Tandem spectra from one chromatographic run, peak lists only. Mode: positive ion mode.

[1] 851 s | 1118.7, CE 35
# >15%
344.1,643.6,713.4,757.5,775.9,893.1,986.3,1101.3
# <15%
542.3,558.2,581.1,599.6,625.1,885.6,904.6,950.3,951.0,1017.5

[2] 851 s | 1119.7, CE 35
# >15%
559.5,712.1,773.4,810.1,951.6,963.1,987.4,988.1,1075.5
# <15%
344.5,485.6,676.0,845.6,905.6

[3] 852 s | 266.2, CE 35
# >15%
202.1,237.9,249.0,251.0
# <15%
145.3,161.2,166.0,167.6,174.1,191.7,203.1,210.2,221.3,223.2,225.0,231.5,248.0,250.2

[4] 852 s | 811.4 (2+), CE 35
# >15%
680.3,736.7,737.6,788.3
# <15%
665.8,666.5,722.7,728.1,789.0,793.4,794.0,995.6,1065.5,1066.5,1164.5,1165.6,1166.6,1222.6

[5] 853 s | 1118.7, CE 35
# >15%
986.5,1017.0,1074.9
# <15%
344.3,540.2,558.5,599.1,649.1,690.4,731.5,736.4,772.4,775.4,904.4,968.7,1100.6

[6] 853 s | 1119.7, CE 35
# >15%
581.6,625.1,643.8,685.4,712.0,767.4,776.0,969.5,987.4,1018.4,1101.6
# <15%
632.1

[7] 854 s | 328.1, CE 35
# >15%
118.1,148.1,166.0,310.2
# <15%
284.1

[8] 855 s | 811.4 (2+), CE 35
# >15%
680.2,736.7,737.5,788.6,1165.5
# <15%
665.8,666.5,681.0,722.8,723.6,727.8,793.2,794.1,1065.5,1066.5,1164.5,1166.5,1222.6

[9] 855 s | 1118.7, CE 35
# >15%
643.5,696.3,772.5,986.5
# <15%
344.4,476.6,506.0,540.3,754.4,870.4,885.9,1001.5,1017.6,1100.7

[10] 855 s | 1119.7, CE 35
# >15%
540.4,625.1,693.9,776.4,787.4,885.4,987.5,1018.6,1083.2
# <15%
690.3,985.5

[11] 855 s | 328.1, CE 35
# >15%
118.1,148.1,166.0,310.1
# <15%
284.0

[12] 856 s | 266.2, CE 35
# >15%
202.0,238.0,248.1,249.2,250.1,251.1
# <15%
123.2,140.0,160.0,160.9,166.0,167.2,174.2,175.1,203.1,223.1,225.1,257.0

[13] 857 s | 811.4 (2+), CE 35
# >15%
680.2,736.7,737.5,788.5,1165.6
# <15%
308.2,665.8,666.5,681.0,722.8,728.0,793.6,1065.5,1066.6,1164.6,1166.5,1221.6,1222.6

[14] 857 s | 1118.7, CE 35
# >15%
344.1,576.5,643.3,986.5,1017.5,1100.5
# <15%
730.2,775.1

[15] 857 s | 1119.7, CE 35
# >15%
590.6,665.9,712.4,924.4,969.7,987.3,1008.9,1083.5,1101.4
# <15%
559.3,1055.6

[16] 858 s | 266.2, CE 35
# >15%
166.0,202.0,238.0,248.1,249.1,251.0
# <15%
109.2,119.1,140.0,151.1,161.2,167.2,211.3,223.0,225.0,235.3,239.1,250.2

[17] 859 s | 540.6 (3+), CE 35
# >15%
291.0,347.1,367.3,379.2,409.3,489.7,497.7,522.3,523.3,529.6,652.5,679.7,736.3,812.5,818.1,1067.6
# <15%
458.1,499.1

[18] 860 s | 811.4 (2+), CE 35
# >15%
680.2,681.0,722.7,736.8,737.5,788.3,1165.5
# <15%
666.6,723.5,789.0,793.8,994.6,1065.6,1066.6,1164.5,1166.6,1221.6,1222.6

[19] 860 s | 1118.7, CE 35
# >15%
488.6,558.2,738.4,772.7,968.7,986.7,1100.1

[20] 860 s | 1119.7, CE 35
# >15%
625.6,668.3

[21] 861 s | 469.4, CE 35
# >15%
219.2,306.8,340.2,356.1,367.1,386.8,387.6,390.1,397.1,405.3,406.1,425.1,442.0,448.0,451.3,452.7,456.5,461.0

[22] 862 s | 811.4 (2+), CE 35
# >15%
680.1,736.6,737.5
# <15%
665.8,666.6,681.0,722.7,727.7,787.8,788.6,793.1,794.1,1065.5,1066.5,1164.5,1165.6,1221.5,1222.6

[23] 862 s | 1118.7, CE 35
# >15%
643.7,736.4,988.1,1006.6,1017.3,1060.7,1078.0
# <15%
667.5,986.1

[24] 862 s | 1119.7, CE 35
# >15%
989.3,1087.1
# <15%
1055.9

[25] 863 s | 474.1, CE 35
# >15%
195.0,282.0,456.1
# <15%
240.0

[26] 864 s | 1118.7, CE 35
# >15%
665.6,908.6

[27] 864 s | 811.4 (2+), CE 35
# >15%
679.8,680.5,736.7,737.4,788.4,1165.5
# <15%
666.5,722.7,723.7,793.6,794.4,802.0,1065.4,1066.5,1164.5,1166.6,1221.6,1222.7

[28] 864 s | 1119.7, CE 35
# >15%
412.4,675.1

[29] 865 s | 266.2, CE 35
# >15%
161.2,202.0,237.9,248.1,249.3,250.7
# <15%
137.1,160.3,166.0,167.0,173.9,222.0,223.1,224.1,225.0,230.3,243.0,246.9

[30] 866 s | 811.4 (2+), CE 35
# >15%
680.1,736.6,737.5,788.4,1165.6
# <15%
665.8,666.5,681.0,722.7,723.4,793.7,801.8,1065.6,1066.5,1164.5,1166.6,1221.6,1222.7

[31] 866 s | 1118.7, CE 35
# >15%
344.0,577.7,681.5,938.8

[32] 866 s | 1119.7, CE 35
# >15%
887.8,1101.7

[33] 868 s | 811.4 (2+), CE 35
# >15%
666.2,679.8,680.5,722.7,736.4,737.1,788.2,1164.5,1165.5
# <15%
727.7,728.6,737.9,793.8,801.8,1065.5,1066.6,1166.5,1222.6

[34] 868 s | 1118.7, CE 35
# >15%
563.8,747.4,810.4,986.4,1012.9
# <15%
573.3

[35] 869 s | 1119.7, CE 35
# >15%
910.0

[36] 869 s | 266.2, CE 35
# >15%
202.0,220.0,238.1,249.2,250.2,251.1
# <15%
161.0,166.0,167.0,174.1,176.1,195.2,196.0,221.2,222.1,223.1,225.1,248.3

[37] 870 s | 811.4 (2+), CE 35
# >15%
680.3,722.9,736.7,737.5,788.5,1165.6
# <15%
666.3,681.1,728.7,793.4,794.1,802.0,1065.6,1066.6,1164.6,1166.6,1222.7,1223.7

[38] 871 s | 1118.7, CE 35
# >15%
1027.8

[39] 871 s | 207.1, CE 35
# >15%
89.2,133.1,145.2,151.1
# <15%
146.2,147.2,161.1,175.1,179.1,188.5,189.2,190.1

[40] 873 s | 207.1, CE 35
# >15%
89.2,133.1,145.1,151.2
# <15%
146.1,161.1,163.2,166.0,175.1,179.1,189.0,190.1

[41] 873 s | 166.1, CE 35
# >15%
120.1
# <15%
149.1

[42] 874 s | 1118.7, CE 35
# >15%
500.4

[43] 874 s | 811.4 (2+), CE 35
# >15%
666.2,679.8,680.5,722.7,736.6,737.5,788.6
# <15%
787.9,793.3,794.1,802.2,1065.4,1066.5,1164.5,1165.6,1166.5,1221.5,1222.5

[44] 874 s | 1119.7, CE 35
# >15%
968.6

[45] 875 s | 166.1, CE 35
# >15%
120.1
# <15%
149.1

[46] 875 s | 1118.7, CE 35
# >15%
779.6,909.3,968.4

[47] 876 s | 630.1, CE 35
# >15%
222.9,349.4,385.0,387.4,389.2,428.1,464.9,468.1,500.9,538.1,549.0,549.8,568.2,598.3,611.5,612.8
# <15%
459.7,606.5

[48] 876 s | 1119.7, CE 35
# >15%
575.4,684.7,988.4

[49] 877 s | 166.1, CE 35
# >15%
120.1
# <15%
149.1

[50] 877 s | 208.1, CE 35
# >15%
133.1,138.1,146.4,152.2,166.2,167.0,180.1,190.0,191.0
# <15%
90.0,120.5,134.1,136.3,147.2,151.1,176.1,185.2,188.1

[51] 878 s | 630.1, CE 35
# >15%
303.3,384.8,397.6,401.1,410.2,418.0,463.1,464.3,465.2,468.0,550.1,596.0,598.4,599.2,611.8,613.2,614.6,621.0

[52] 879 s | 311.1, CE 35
# >15%
166.1
# <15%
120.2,182.1

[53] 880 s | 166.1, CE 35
# >15%
120.1
# <15%
149.1

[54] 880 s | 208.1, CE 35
# >15%
133.2,134.2,138.2,146.2,151.1,152.1,167.0,180.2,185.1,190.1,191.0
# <15%
89.2,90.2,149.1,162.3,166.1,176.1,188.3

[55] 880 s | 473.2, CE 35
# >15%
308.0
# <15%
146.1,344.0,398.1

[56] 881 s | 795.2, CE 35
# >15%
309.6,332.2,384.8,387.8,411.1,428.0,440.1,517.5,539.1,548.4,629.8,633.1,680.0,688.6,703.0,736.4,776.3
# <15%
251.2

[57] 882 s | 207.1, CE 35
# >15%
89.1,133.1,145.2,151.1,189.0
# <15%
161.1,163.2,166.0,175.0,179.1,190.0

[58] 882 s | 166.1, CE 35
# >15%
120.1
# <15%
149.0

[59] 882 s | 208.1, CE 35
# >15%
138.2,151.4,152.2,167.1,180.1,184.9,190.3
# <15%
89.0,133.2,134.1,136.1,145.4,146.0,150.5,162.1,166.0,188.2,191.3

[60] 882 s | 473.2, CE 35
# >15%
308.1
# <15%
146.3,344.0,398.1,455.1

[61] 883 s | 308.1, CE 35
# >15%
146.1
# <15%
100.2,110.2,128.2,244.1,280.1

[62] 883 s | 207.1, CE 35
# >15%
89.2,133.2,145.2,151.2
# <15%
107.2,161.1,166.0,175.1,189.1,190.1

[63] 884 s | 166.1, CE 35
# >15%
120.1
# <15%
149.0

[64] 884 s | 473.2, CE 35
# >15%
308.2
# <15%
146.2,342.1,343.5,344.2,398.1,455.2

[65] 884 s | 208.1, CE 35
# >15%
134.2,138.1,151.1,152.1,167.0,180.0,185.1,190.0
# <15%
133.1,136.1,146.2,148.5,162.0,164.0,166.1,176.2,184.4,198.7

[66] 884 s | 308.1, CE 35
# >15%
146.1
# <15%
100.2,110.2,128.1

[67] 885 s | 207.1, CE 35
# >15%
89.2,133.1,145.2,151.1,189.1
# <15%
161.1,166.0,175.2,179.0,190.1

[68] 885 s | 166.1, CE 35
# >15%
120.1
# <15%
149.1

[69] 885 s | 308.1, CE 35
# >15%
146.1
# <15%
100.2,110.2,128.2

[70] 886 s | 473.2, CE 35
# >15%
308.2,344.0,398.0,455.3
# <15%
146.2,162.2,179.1,256.0,269.1,274.1,310.2,343.1,360.2

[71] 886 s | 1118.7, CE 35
# >15%
609.4,873.1,906.5,930.0,1071.4,1092.0,1093.0,1097.3
# <15%
895.7,910.9,1096.0

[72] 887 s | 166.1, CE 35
# >15%
120.1
# <15%
149.0

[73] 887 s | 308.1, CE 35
# >15%
146.1
# <15%
100.1,110.2,128.2,244.1,280.1

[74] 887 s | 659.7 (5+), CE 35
# >15%
391.2,490.3,626.0,644.0,645.5,647.4,649.1,697.8,718.0,727.1,752.3,776.5,810.7,822.0,840.3,873.9,930.1,936.1
